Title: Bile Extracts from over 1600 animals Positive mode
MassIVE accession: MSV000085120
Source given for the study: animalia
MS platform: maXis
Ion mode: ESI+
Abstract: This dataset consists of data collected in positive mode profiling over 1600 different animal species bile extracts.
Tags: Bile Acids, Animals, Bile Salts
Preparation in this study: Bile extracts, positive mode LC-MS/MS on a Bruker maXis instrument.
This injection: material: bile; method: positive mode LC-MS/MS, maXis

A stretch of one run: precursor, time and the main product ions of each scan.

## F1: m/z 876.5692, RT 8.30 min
809.581;35
808.579;64
807.565;35
807.458;11
806.562;34
750.508;18
749.502;34
748.479;14
747.500;26
747.444;11
626.514;13
625.517;36
624.496;14
623.506;25
603.537;16
601.515;11
184.067;12
146.982;100

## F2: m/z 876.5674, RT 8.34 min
809.587;27
809.528;11
808.586;61
807.569;26
806.566;44
750.507;21
749.518;29
748.503;22
747.495;27
626.530;13
625.510;26
624.523;11
624.492;10
623.497;36
603.538;12
601.512;13
184.071;11
146.982;100

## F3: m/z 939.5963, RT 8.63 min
939.598;100
808.593;7
807.564;2
806.564;8
806.482;2
794.564;2
749.519;2
749.482;2
748.490;1
747.495;3
747.451;2
623.506;3
623.460;2
601.498;2
283.016;3
184.075;3
164.995;1
146.982;4

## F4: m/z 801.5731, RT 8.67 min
798.591;8
797.587;18
796.589;8
795.564;8
794.574;21
794.522;9
749.509;9
747.492;39
747.399;8
745.479;13
738.515;8
735.497;10
623.496;37
621.489;10
601.520;13
185.078;9
184.074;100
146.983;56

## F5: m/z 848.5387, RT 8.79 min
788.508;13
782.565;53
781.548;26
780.559;83
780.471;19
723.484;21
722.465;19
721.479;24
599.499;25
598.543;12
598.478;21
597.478;46
597.423;23
576.502;17
575.524;18
575.493;20
184.075;48
146.982;100

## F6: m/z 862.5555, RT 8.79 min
808.603;17
796.587;32
796.519;18
795.570;38
794.571;87
747.500;16
736.480;25
735.483;39
726.559;22
725.549;23
666.488;41
611.495;40
604.538;23
603.533;38
542.482;20
283.010;16
184.071;18
146.980;100

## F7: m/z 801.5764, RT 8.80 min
798.579;9
797.586;15
796.580;6
795.569;7
794.560;12
749.501;8
747.485;27
745.465;8
738.518;7
735.493;12
623.494;26
621.484;7
611.488;5
601.522;5
185.073;7
184.073;100
164.989;5
146.981;47

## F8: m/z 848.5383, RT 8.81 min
783.583;14
782.555;34
781.549;49
780.552;71
723.497;17
722.481;22
721.472;41
599.501;18
598.494;32
597.485;64
576.479;14
575.509;22
575.484;21
575.442;13
232.911;18
184.073;56
164.991;20
146.981;100

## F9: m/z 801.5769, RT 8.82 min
798.591;8
798.555;5
797.578;14
796.574;7
795.560;7
794.548;15
749.500;8
747.493;27
745.477;10
738.506;6
735.483;7
623.500;25
621.484;11
611.497;5
198.090;5
185.075;6
184.072;100
146.981;32

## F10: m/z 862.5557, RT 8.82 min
796.576;20
796.546;16
795.563;19
794.567;62
737.501;14
736.491;16
735.485;27
725.552;19
666.480;14
612.502;13
611.501;35
604.541;19
603.534;21
589.513;14
542.496;17
283.021;13
184.071;19
146.981;100

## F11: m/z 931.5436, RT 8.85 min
808.580;22
807.525;11
806.547;15
796.582;23
795.568;32
794.572;75
780.556;16
737.508;15
735.504;24
735.464;22
725.563;29
666.487;15
611.493;28
305.975;15
286.992;100
283.020;15
164.992;19
146.980;48

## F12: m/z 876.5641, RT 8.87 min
810.584;11
809.586;27
808.586;71
808.503;16
807.565;25
806.555;28
750.509;20
749.503;40
748.495;13
747.476;22
626.513;12
625.512;38
624.512;10
623.497;32
603.513;11
601.529;14
147.986;7
146.982;100

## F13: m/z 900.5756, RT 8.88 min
835.603;18
834.602;20
833.593;21
832.576;88
832.509;15
832.448;10
775.538;13
774.496;18
773.539;24
773.413;11
768.546;10
651.525;11
650.525;17
649.519;48
627.534;11
283.005;10
184.073;10
146.981;100

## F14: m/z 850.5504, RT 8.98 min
784.566;17
783.575;44
782.566;100
782.408;5
781.560;9
780.538;8
725.503;10
724.493;25
724.405;6
723.491;54
722.479;6
600.504;20
599.498;37
597.487;6
578.522;8
577.516;18
467.256;6
146.982;79

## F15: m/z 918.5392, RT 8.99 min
784.577;10
784.540;9
783.565;53
782.562;100
782.429;10
782.381;8
780.537;12
725.499;9
724.484;19
723.493;55
721.480;7
601.502;11
600.483;18
599.498;47
578.527;16
577.522;14
164.992;9
146.983;89

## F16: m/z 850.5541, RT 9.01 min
784.558;10
783.569;50
782.565;100
780.558;8
725.490;7
724.493;19
723.494;49
721.478;6
600.506;16
600.462;9
599.501;40
599.411;6
597.496;6
597.462;5
578.520;11
577.512;20
184.073;5
146.982;91

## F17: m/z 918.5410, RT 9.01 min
784.569;12
783.566;42
782.568;100
780.562;6
725.505;7
724.500;21
723.503;39
721.486;7
601.510;5
600.507;11
599.496;24
599.413;6
598.498;4
578.522;6
578.465;4
577.515;15
164.989;6
146.982;61

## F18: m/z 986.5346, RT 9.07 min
850.558;4
850.520;4
785.565;6
784.557;12
783.573;52
783.527;19
782.561;100
780.554;8
724.504;8
724.468;7
723.499;27
723.396;5
721.465;6
600.513;7
599.496;13
599.453;6
577.520;4
146.981;35

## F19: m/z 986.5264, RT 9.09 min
850.564;8
794.562;7
784.570;14
784.521;9
783.571;58
782.562;100
782.364;6
781.551;7
724.477;13
723.490;43
721.501;5
600.496;8
599.479;17
579.524;6
578.540;4
577.517;6
184.074;6
146.982;38

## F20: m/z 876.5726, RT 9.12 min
832.579;8
809.585;35
808.579;86
808.439;11
807.576;14
806.568;15
782.562;9
750.502;15
749.520;29
749.368;7
626.520;15
625.524;42
624.507;10
623.504;14
603.526;15
599.500;12
184.069;12
146.981;100

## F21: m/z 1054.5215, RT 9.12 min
850.556;7
850.511;6
808.579;7
785.586;6
784.560;13
783.579;34
782.561;100
782.441;7
782.396;7
781.501;5
780.555;5
725.500;6
724.485;9
723.495;30
600.509;8
599.503;20
577.515;7
146.979;15

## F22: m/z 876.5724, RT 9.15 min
810.579;15
809.582;36
809.508;8
808.582;76
807.594;7
806.551;14
782.570;12
750.517;9
750.461;9
749.505;44
747.488;11
626.500;17
625.521;32
623.498;13
604.527;8
603.523;18
184.073;21
146.982;100

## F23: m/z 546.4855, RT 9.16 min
546.481;100
304.232;4
264.263;6

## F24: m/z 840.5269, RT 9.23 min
838.626;5
837.625;5
784.571;9
783.582;11
782.573;31
725.505;5
724.508;9
723.484;19
723.374;5
649.478;5
600.513;12
599.500;16
578.509;6
577.525;13
212.104;34
185.076;8
184.073;100
146.982;38

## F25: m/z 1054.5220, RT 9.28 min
851.555;7
850.534;10
784.573;13
784.511;7
783.569;39
783.486;6
783.434;8
782.569;100
780.544;6
724.495;9
724.452;7
723.491;18
723.448;15
599.505;19
599.438;7
184.073;8
146.981;28
146.959;8

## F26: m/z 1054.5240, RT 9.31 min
850.551;4
809.595;5
808.566;11
785.566;6
784.592;13
784.468;5
783.568;44
783.427;4
782.564;100
780.568;5
725.480;5
724.485;9
723.497;23
600.500;7
599.489;20
578.510;4
577.520;5
146.976;15

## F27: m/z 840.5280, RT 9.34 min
784.555;8
783.564;22
782.566;57
780.547;7
724.501;19
723.498;40
653.505;9
600.498;18
599.502;27
599.464;22
577.533;17
226.922;7
213.085;8
212.097;8
212.059;6
184.077;53
164.995;7
146.983;100

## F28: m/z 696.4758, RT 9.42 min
693.450;3
611.535;2
562.497;12
561.503;42
561.402;5
560.501;100
560.358;4
560.273;2

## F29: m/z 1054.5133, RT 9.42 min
809.604;4
808.588;5
784.562;18
783.568;55
783.378;5
782.564;100
782.453;12
782.389;7
724.499;19
723.501;41
601.486;4
600.502;9
599.498;18
579.528;4
578.525;6
577.517;7
184.072;4
146.982;35

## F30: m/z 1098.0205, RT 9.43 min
832.555;3
809.588;3
808.566;6
798.624;3
784.561;5
783.564;14
782.569;25
782.423;3
758.595;3
723.506;8
599.494;6
562.517;5
562.480;9
561.503;33
560.498;100
420.886;3
226.928;3
146.981;7

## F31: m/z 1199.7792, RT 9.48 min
1199.778;100
1197.773;4
1197.636;2
833.598;3
832.580;3
809.582;3
808.555;4
784.549;4
783.558;17
783.485;4
783.452;3
782.563;34
725.491;3
724.438;3
723.507;5
599.489;5
184.074;4
146.948;3

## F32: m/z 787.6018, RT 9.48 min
784.575;7
783.565;7
725.497;3
724.498;8
601.498;5
600.504;11
599.497;3
579.521;4
578.523;8
577.515;2
185.077;6
184.072;100
148.986;2
147.987;3
146.982;26

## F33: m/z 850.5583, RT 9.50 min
785.580;4
784.577;10
783.575;44
783.453;4
782.569;100
725.495;5
724.488;19
723.499;53
601.483;4
600.509;22
599.503;43
579.513;3
578.527;8
577.528;20
467.257;4
239.239;3
164.992;3
146.981;71

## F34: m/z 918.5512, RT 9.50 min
784.579;14
783.576;46
783.450;4
782.570;100
782.381;5
782.316;4
781.552;4
780.551;5
725.474;4
724.498;20
723.498;43
600.502;16
599.497;35
578.530;8
577.519;13
467.222;3
164.997;6
146.982;59

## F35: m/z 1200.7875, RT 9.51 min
1200.786;72
1198.731;7
1197.759;7
832.558;15
810.591;10
809.611;13
808.590;22
808.538;11
796.569;12
794.572;6
784.573;10
783.579;42
783.506;18
782.570;100
724.484;14
723.509;35
599.505;11
146.982;13

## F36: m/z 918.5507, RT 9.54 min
852.669;4
846.662;3
785.573;5
784.583;13
783.572;47
783.475;8
782.568;100
782.422;6
725.499;4
724.501;20
723.492;49
600.507;19
599.509;36
578.520;9
577.514;14
147.980;4
146.982;56
146.944;3

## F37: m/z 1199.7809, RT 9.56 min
850.538;7
833.589;7
832.606;8
832.521;7
809.596;7
809.523;7
808.567;18
796.588;6
784.570;22
783.571;53
783.477;13
782.574;100
782.430;10
724.485;13
723.485;25
599.486;10
577.494;7
146.986;24

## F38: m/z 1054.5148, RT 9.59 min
784.572;15
783.562;49
783.460;5
783.387;4
782.568;100
782.415;8
780.553;5
724.501;7
723.475;19
723.394;8
723.348;3
600.500;6
599.499;16
599.455;6
578.510;5
577.494;5
226.942;5
146.980;14

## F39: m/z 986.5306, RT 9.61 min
850.551;10
784.573;12
783.569;48
783.409;3
782.567;100
782.420;7
782.350;4
782.292;3
780.570;5
725.486;5
724.498;9
724.388;5
723.487;33
600.492;8
599.500;18
597.498;4
577.515;7
146.980;21

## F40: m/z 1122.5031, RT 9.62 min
851.541;12
850.555;21
832.558;5
785.557;6
784.572;14
784.534;14
783.571;61
783.467;9
782.567;100
782.407;7
782.361;5
780.549;8
724.522;5
724.479;9
723.469;14
600.491;5
599.486;9
146.979;13

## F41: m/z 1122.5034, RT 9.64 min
851.568;10
850.534;12
850.479;7
832.592;4
808.593;9
785.571;4
784.558;15
783.576;53
782.569;100
782.359;5
780.563;5
724.510;6
723.489;18
599.497;16
226.937;5
184.067;5
164.992;4
146.981;11

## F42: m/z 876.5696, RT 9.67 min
810.594;15
809.578;55
808.577;88
807.550;9
806.557;12
782.577;17
750.523;23
750.475;18
749.512;48
749.437;10
626.519;22
625.506;39
625.410;9
623.501;14
603.521;16
226.947;11
184.073;9
146.981;100

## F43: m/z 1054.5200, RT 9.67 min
851.542;4
850.577;6
850.550;6
808.577;4
784.576;10
783.570;45
783.466;7
783.374;3
782.569;100
781.552;4
780.530;4
725.481;4
724.500;11
723.491;24
600.508;4
599.495;15
577.509;5
146.981;13

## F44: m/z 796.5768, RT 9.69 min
796.570;60
794.569;47
783.569;35
782.563;39
749.519;13
737.510;34
735.501;24
724.479;14
723.476;14
626.511;10
614.517;9
613.512;28
612.512;9
611.490;25
591.536;12
589.519;9
184.074;67
146.980;100

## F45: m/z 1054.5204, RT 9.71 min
851.554;4
850.554;10
834.650;3
808.577;7
785.587;5
784.586;14
783.565;60
782.567;100
782.418;4
780.565;4
725.483;4
724.489;16
723.494;26
600.504;5
599.500;19
577.515;4
577.483;3
146.980;18

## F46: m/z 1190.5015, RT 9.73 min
851.557;7
850.556;15
832.551;10
809.581;9
808.595;13
808.557;14
784.583;11
783.569;57
782.564;100
782.440;12
782.395;8
780.521;5
724.487;7
723.491;20
723.388;7
599.505;11
184.073;23
146.982;13

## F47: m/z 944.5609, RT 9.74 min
810.586;19
809.592;54
808.681;11
808.595;100
808.420;12
806.575;10
783.540;20
782.555;31
750.514;20
749.509;37
747.482;12
725.518;11
723.496;16
626.499;10
625.514;38
603.534;11
226.945;12
146.981;56

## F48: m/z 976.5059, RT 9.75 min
907.554;14
907.480;9
840.596;11
808.572;10
784.556;8
783.577;41
782.576;100
782.462;16
768.542;9
724.507;17
723.495;36
601.487;10
599.453;10
577.520;11
288.000;8
286.977;13
226.957;12
146.980;52

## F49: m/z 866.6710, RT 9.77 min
866.675;100
809.616;6
809.569;7
808.579;9
796.561;11
783.563;8
782.576;17
782.515;6
750.520;4
749.529;6
737.497;7
625.492;6
613.518;6
612.465;4
611.495;6
599.502;8
591.547;5
146.983;38

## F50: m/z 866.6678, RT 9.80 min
866.669;100
809.589;7
808.605;6
798.511;4
797.581;6
796.565;12
782.587;5
782.529;5
749.508;4
737.506;5
724.509;4
626.478;4
625.527;5
613.525;7
265.254;5
226.952;5
158.959;7
146.981;18

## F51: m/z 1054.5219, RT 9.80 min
918.574;4
852.575;4
851.564;7
850.543;17
809.586;4
808.578;4
784.577;14
783.563;42
783.417;5
782.566;100
782.400;5
782.360;4
782.260;3
781.548;3
780.539;6
724.497;4
723.485;7
146.983;3

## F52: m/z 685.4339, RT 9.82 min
685.434;100
685.131;1

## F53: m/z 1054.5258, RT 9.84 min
851.592;5
850.549;6
784.590;8
783.578;52
783.390;5
782.564;100
782.437;10
780.543;5
724.506;12
724.452;6
723.494;21
685.439;9
600.500;12
599.510;19
599.474;8
577.522;6
226.931;8
146.982;19

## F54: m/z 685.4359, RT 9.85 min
685.436;100

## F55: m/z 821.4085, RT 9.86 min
782.570;4
687.456;10
687.417;6
686.444;47
686.336;6
685.436;100
639.612;3
639.551;5
638.616;8
638.586;5
637.521;5
621.598;4
463.213;9
420.855;4
226.957;5
184.074;17
146.981;18
100.114;10

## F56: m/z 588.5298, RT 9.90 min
588.532;100
135.004;1

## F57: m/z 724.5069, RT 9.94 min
687.441;6
686.436;37
685.435;100
590.528;3
589.536;8
588.528;31
588.426;2

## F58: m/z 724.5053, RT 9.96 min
687.438;6
686.441;32
686.351;6
686.306;3
685.434;100
685.284;6
590.562;2
589.535;13
589.469;4
588.529;27
542.487;3
184.076;2

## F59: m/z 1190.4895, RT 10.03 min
851.496;8
850.548;12
849.634;7
848.658;7
835.608;6
832.583;9
809.570;11
808.588;22
784.564;17
783.566;53
782.570;100
782.473;15
780.557;7
724.490;7
723.501;10
599.476;5
184.069;11
146.980;12

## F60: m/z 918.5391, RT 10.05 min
850.647;7
850.552;5
849.665;17
848.655;24
784.568;13
783.570;47
782.561;100
782.417;5
725.493;5
724.497;20
723.491;43
723.339;5
600.495;20
599.498;33
578.524;4
577.517;20
164.990;9
146.981;59
